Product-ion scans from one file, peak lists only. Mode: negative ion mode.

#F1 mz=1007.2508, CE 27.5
BEGIN PEAKS
79.957	18
95.952	13
96.960	50
110.976	6
136.992	3
167.002	25
426.099	4
441.123	100
442.126	10
END PEAKS

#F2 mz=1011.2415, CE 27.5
BEGIN PEAKS
107.014	3
151.004	11
178.999	6
227.035	22
243.030	6
255.030	51
256.035	5
271.025	31
272.030	3
284.033	54
285.039	12
300.028	55
301.035	42
302.038	3
447.093	100
448.097	10
563.141	65
564.144	7
END PEAKS

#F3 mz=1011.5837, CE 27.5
BEGIN PEAKS
111.046	2
125.024	2
499.308	2
517.317	100
518.321	15
END PEAKS

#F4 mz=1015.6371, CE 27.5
BEGIN PEAKS
87.009	2
501.323	100
502.326	13
END PEAKS

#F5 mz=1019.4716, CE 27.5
BEGIN PEAKS
123.046	4
125.024	10
177.021	3
319.984	3
354.733	3
394.131	3
483.275	5
491.243	3
527.217	100
528.224	12
588.775	3
650.775	3
767.059	3
767.185	3
END PEAKS

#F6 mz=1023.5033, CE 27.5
BEGIN PEAKS
142.882	9
226.880	9
299.071	9
433.237	8
461.401	8
513.290	10
529.234	100
530.241	16
538.022	9
832.328	11
END PEAKS

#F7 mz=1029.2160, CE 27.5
BEGIN PEAKS
151.004	3
178.999	3
191.056	4
227.035	2
231.102	2
243.029	8
255.030	20
271.025	44
272.030	4
275.093	5
299.019	2
300.028	88
301.033	12
449.146	3
463.088	7
565.120	100
566.124	13
END PEAKS

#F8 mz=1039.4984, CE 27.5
BEGIN PEAKS
90.038	27
349.766	34
522.449	34
529.237	100
785.062	33
878.952	33
END PEAKS

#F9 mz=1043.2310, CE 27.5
BEGIN PEAKS
107.014	2
151.004	8
178.999	4
191.056	8
227.035	5
243.030	8
254.023	2
255.030	24
256.034	2
271.025	41
272.030	3
284.033	7
300.028	78
301.035	37
463.089	100
464.092	12
579.135	7
END PEAKS

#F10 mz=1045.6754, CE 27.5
BEGIN PEAKS
97.066	2
99.045	10
391.303	2
451.322	71
452.326	9
511.344	16
512.346	2
985.659	2
1045.676	100
END PEAKS

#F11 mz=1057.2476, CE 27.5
BEGIN PEAKS
107.014	3
151.004	9
163.004	2
178.999	4
227.035	5
243.030	8
255.030	27
256.036	2
271.025	47
272.029	4
284.033	7
285.040	2
300.028	83
301.035	32
302.039	2
463.089	100
464.092	9
593.152	11
END PEAKS

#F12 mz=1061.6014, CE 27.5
BEGIN PEAKS
91.941	8
140.068	8
223.175	9
223.835	9
425.344	10
440.865	9
469.336	75
515.247	100
516.254	10
559.233	19
898.273	10
END PEAKS

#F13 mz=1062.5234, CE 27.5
BEGIN PEAKS
121.030	29
125.025	94
137.025	40
151.040	32
189.207	22
209.118	29
289.072	63
459.899	25
509.257	40
518.880	26
552.259	100
621.549	28
704.769	25
738.202	26
770.238	27
779.016	42
807.215	27
841.193	31
END PEAKS

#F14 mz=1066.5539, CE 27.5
BEGIN PEAKS
73.892	32
88.055	40
125.025	100
127.097	36
187.059	38
205.847	41
404.317	42
457.815	36
END PEAKS

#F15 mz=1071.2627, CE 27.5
BEGIN PEAKS
151.004	4
151.040	2
199.040	3
227.036	13
243.030	14
255.030	16
256.036	2
271.025	19
284.032	9
285.040	6
299.020	26
300.028	14
314.044	33
315.051	26
329.139	2
447.094	15
623.162	100
624.166	16
END PEAKS

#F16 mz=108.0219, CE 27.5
BEGIN PEAKS
80.027	6
81.034	3
108.022	100
END PEAKS

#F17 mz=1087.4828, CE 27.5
BEGIN PEAKS
83.050	2
97.029	2
113.025	5
125.025	21
127.040	3
135.045	2
137.061	2
377.212	3
393.208	3
399.220	3
411.218	3
427.217	2
507.237	5
525.250	29
526.255	4
561.226	100
562.228	13
791.719	2
END PEAKS

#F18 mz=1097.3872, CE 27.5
BEGIN PEAKS
151.004	2
227.035	33
255.030	57
256.036	6
284.033	91
285.039	15
563.141	100
564.144	11
END PEAKS

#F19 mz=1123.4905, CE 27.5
BEGIN PEAKS
78.959	59
96.970	4
152.996	62
171.007	19
227.033	6
245.043	100
253.217	54
254.222	2
481.257	90
482.260	8
1123.501	16
END PEAKS

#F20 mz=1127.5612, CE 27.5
BEGIN PEAKS
152.996	2
423.327	12
438.136	2
441.337	5
467.317	2
481.152	11
482.155	2
485.328	65
486.330	6
495.168	6
540.168	2
555.189	18
556.194	3
572.154	8
586.175	2
641.226	24
642.231	5
1127.561	100
END PEAKS

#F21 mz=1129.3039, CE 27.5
BEGIN PEAKS
107.014	6
117.035	5
124.016	2
151.004	12
152.012	7
178.999	5
225.056	3
227.035	23
255.030	47
256.034	5
269.046	100
270.049	6
284.033	63
285.039	13
549.125	97
550.128	9
579.172	54
580.176	6
END PEAKS

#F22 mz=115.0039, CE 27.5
BEGIN PEAKS
71.014	100
108.991	2
115.004	12
END PEAKS

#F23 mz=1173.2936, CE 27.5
BEGIN PEAKS
151.004	4
211.040	2
227.035	47
228.039	3
255.030	87
256.035	10
257.045	2
284.033	100
285.039	22
579.136	65
580.141	7
593.152	70
594.156	9
END PEAKS

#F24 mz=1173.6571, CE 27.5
BEGIN PEAKS
138.069	6
333.259	3
377.249	49
378.252	5
453.301	100
454.304	11
END PEAKS

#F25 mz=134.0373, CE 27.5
BEGIN PEAKS
59.014	6
75.009	9
93.034	10
106.043	10
107.036	13
115.887	8
134.037	100
END PEAKS

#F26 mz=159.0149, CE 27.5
BEGIN PEAKS
59.014	100
115.025	5
116.929	2
117.005	10
117.955	4
159.015	6
END PEAKS

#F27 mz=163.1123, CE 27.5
BEGIN PEAKS
116.921	2
119.050	2
163.113	100
END PEAKS

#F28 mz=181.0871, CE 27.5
BEGIN PEAKS
93.035	2
108.022	2
109.030	2
121.030	1
122.038	27
123.009	1
124.017	3
135.046	1
137.025	4
137.061	4
138.033	3
151.004	2
154.027	5
166.027	50
167.031	2
181.087	100
END PEAKS

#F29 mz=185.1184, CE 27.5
BEGIN PEAKS
59.014	100
185.118	12
END PEAKS

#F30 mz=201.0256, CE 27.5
BEGIN PEAKS
59.014	100
157.036	6
159.015	2
201.026	10
END PEAKS

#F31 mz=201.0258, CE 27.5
BEGIN PEAKS
59.014	100
157.036	5
201.025	8
END PEAKS

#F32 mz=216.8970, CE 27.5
BEGIN PEAKS
136.940	100
137.941	5
216.897	20
END PEAKS

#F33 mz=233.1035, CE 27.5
BEGIN PEAKS
74.991	9
93.002	3
134.994	6
136.973	3
149.010	70
150.009	2
159.085	2
161.064	4
217.072	100
218.073	5
233.104	84
END PEAKS

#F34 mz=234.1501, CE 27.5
BEGIN PEAKS
179.071	1
218.118	2
219.124	1
234.150	100
END PEAKS

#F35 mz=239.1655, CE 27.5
BEGIN PEAKS
96.960	1
239.165	100
END PEAKS

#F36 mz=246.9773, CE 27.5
BEGIN PEAKS
53.925	19
59.014	38
61.988	100
90.994	21
103.920	46
136.940	41
178.950	27
END PEAKS

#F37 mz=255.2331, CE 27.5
BEGIN PEAKS
52.499	3
65.200	2
71.077	7
72.388	3
75.246	2
82.688	3
92.058	3
139.614	3
255.233	100
END PEAKS

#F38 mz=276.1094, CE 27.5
BEGIN PEAKS
69.025	65
69.030	100
145.952	20
152.918	28
160.843	21
194.927	37
END PEAKS

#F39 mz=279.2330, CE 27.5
BEGIN PEAKS
59.014	1
70.868	1
167.457	1
279.233	100
END PEAKS

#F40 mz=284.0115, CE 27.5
BEGIN PEAKS
59.014	3
99.989	5
142.000	100
143.001	5
184.010	35
284.011	40
END PEAKS

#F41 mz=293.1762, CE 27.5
BEGIN PEAKS
71.014	8
177.092	5
192.116	7
205.123	8
218.095	2
220.147	51
221.155	100
222.158	6
236.105	72
237.109	4
293.176	6
END PEAKS

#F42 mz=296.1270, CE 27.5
BEGIN PEAKS
62.977	3
74.088	3
77.884	3
157.087	4
159.080	4
183.012	100
183.138	4
184.142	4
231.139	5
254.762	4
296.127	70
END PEAKS

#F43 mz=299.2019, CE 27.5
BEGIN PEAKS
91.067	1
185.025	1
299.202	100
END PEAKS

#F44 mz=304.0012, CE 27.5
BEGIN PEAKS
59.014	29
60.017	3
61.988	100
119.952	3
134.971	4
159.015	4
159.966	3
160.016	11
161.012	15
161.963	7
161.990	20
162.016	3
162.966	6
202.028	3
203.023	2
204.000	4
304.002	7
END PEAKS

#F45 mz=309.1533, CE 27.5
BEGIN PEAKS
148.053	43
179.017	7
180.043	100
181.046	5
309.154	3
END PEAKS

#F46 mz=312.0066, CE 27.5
BEGIN PEAKS
59.014	5
61.988	3
117.005	8
126.005	7
142.000	62
143.001	3
167.996	2
169.995	100
170.979	17
170.993	6
171.015	3
184.010	24
259.016	2
312.007	2
END PEAKS

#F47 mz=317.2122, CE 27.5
BEGIN PEAKS
98.218	1
169.872	1
253.057	1
317.212	100
END PEAKS

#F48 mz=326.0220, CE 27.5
BEGIN PEAKS
61.988	5
140.020	3
181.952	2
184.010	100
185.012	7
END PEAKS

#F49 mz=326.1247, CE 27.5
BEGIN PEAKS
71.014	100
89.024	72
128.035	80
326.127	62
END PEAKS

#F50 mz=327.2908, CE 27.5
BEGIN PEAKS
59.014	100
327.291	57
END PEAKS

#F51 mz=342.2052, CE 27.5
BEGIN PEAKS
63.051	20
83.874	28
151.900	23
156.974	24
239.216	25
297.920	30
342.205	100
END PEAKS

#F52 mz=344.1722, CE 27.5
BEGIN PEAKS
69.475	100
107.322	14
143.129	15
223.770	19
262.665	16
END PEAKS

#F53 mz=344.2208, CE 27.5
BEGIN PEAKS
60.013	14
70.997	40
72.993	31
223.111	16
241.915	14
344.221	100
END PEAKS

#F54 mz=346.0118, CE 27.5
BEGIN PEAKS
59.014	25
60.017	3
61.988	100
201.026	3
202.027	10
203.023	10
204.000	40
204.027	3
205.001	3
END PEAKS

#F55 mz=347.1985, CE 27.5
BEGIN PEAKS
133.030	49
137.034	17
240.890	17
241.160	47
257.192	27
301.182	100
329.176	83
332.162	55
END PEAKS

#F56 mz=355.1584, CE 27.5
BEGIN PEAKS
52.071	2
99.926	46
100.926	2
115.921	23
116.929	100
117.929	6
355.159	35
END PEAKS

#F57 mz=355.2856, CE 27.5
BEGIN PEAKS
71.009	7
73.080	3
85.030	3
191.022	2
293.285	62
294.289	8
337.273	19
355.286	100
END PEAKS

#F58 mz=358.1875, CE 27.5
BEGIN PEAKS
54.059	49
59.014	100
71.014	63
77.024	72
123.046	72
163.049	59
END PEAKS

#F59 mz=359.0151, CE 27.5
BEGIN PEAKS
59.014	96
157.036	2
159.015	2
174.993	25
201.026	24
202.028	2
217.003	100
218.007	3
317.006	4
359.017	8
END PEAKS

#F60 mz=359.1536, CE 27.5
BEGIN PEAKS
69.030	1
69.034	3
126.850	1
161.064	1
162.144	1
217.072	2
261.045	1
275.061	1
277.076	3
277.763	1
278.077	1
298.289	1
343.122	1
357.138	4
359.154	100
END PEAKS

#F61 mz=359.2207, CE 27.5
BEGIN PEAKS
59.014	25
72.958	5
79.003	5
166.209	5
185.056	5
277.217	100
278.221	10
299.870	6
327.909	5
359.220	12
END PEAKS

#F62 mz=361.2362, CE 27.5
BEGIN PEAKS
59.014	20
119.972	2
279.233	100
280.236	11
361.236	15
END PEAKS

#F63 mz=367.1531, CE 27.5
BEGIN PEAKS
53.957	93
59.014	98
70.932	82
101.025	80
162.139	95
284.219	100
END PEAKS

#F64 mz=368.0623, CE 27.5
BEGIN PEAKS
61.988	100
125.025	2
305.065	6
END PEAKS

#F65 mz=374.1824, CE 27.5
BEGIN PEAKS
59.014	34
69.071	54
217.003	20
244.106	26
258.014	43
259.020	23
272.032	32
273.037	61
287.056	32
288.060	100
289.066	26
316.091	42
326.076	20
331.114	27
344.084	26
346.137	44
356.123	29
359.109	46
END PEAKS

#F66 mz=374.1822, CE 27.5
BEGIN PEAKS
59.014	44
121.030	30
122.038	50
146.037	18
149.024	66
150.032	41
161.061	16
164.048	38
165.056	42
179.072	100
180.042	14
191.072	24
195.066	50
207.066	17
211.135	12
217.003	13
312.101	22
327.122	59
END PEAKS

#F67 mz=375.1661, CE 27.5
BEGIN PEAKS
59.014	100
71.014	64
73.030	10
83.014	7
85.030	19
89.025	60
101.024	41
108.022	9
113.025	27
119.035	24
123.045	7
189.056	7
213.114	6
241.051	8
256.074	6
257.082	7
360.122	9
375.170	65
END PEAKS

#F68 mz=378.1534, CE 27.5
BEGIN PEAKS
61.988	100
71.014	7
99.926	3
101.981	6
192.116	7
205.124	2
220.147	33
221.155	58
222.158	7
231.175	3
236.106	48
275.167	4
293.176	11
305.123	4
306.130	2
360.143	6
363.167	3
378.152	42
END PEAKS

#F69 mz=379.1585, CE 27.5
BEGIN PEAKS
61.988	5
99.926	74
100.926	5
115.921	38
116.929	100
117.929	7
279.234	5
335.169	3
375.127	3
379.159	50
END PEAKS

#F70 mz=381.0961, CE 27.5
BEGIN PEAKS
59.014	100
61.988	63
71.014	86
73.030	45
85.030	39
99.926	33
101.025	67
109.029	49
167.036	30
175.041	37
181.087	36
197.788	35
205.063	34
228.847	33
229.050	35
235.118	69
339.086	47
381.098	52
END PEAKS

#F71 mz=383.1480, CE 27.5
BEGIN PEAKS
59.014	100
71.014	74
72.993	31
83.014	39
85.030	43
89.024	72
101.024	42
109.030	50
125.024	30
161.046	40
339.209	42
345.156	50
376.237	30
383.143	35
END PEAKS

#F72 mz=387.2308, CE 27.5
BEGIN PEAKS
57.954	77
59.014	86
140.973	79
144.143	100
176.017	78
183.131	76
191.815	95
272.820	91
337.715	84
349.663	83
372.902	76
END PEAKS

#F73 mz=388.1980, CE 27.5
BEGIN PEAKS
58.328	5
61.988	100
66.175	5
73.852	5
78.500	4
80.421	4
86.548	4
98.218	12
114.210	4
156.378	4
300.933	5
362.526	4
END PEAKS

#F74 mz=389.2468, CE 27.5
BEGIN PEAKS
50.588	52
51.563	58
52.030	72
54.596	58
61.638	64
65.535	56
71.312	100
80.965	100
86.251	63
87.254	62
97.258	61
111.387	65
240.218	68
END PEAKS

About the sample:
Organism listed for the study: Schisandra chinensis
Acquired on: Q Exactive
Project: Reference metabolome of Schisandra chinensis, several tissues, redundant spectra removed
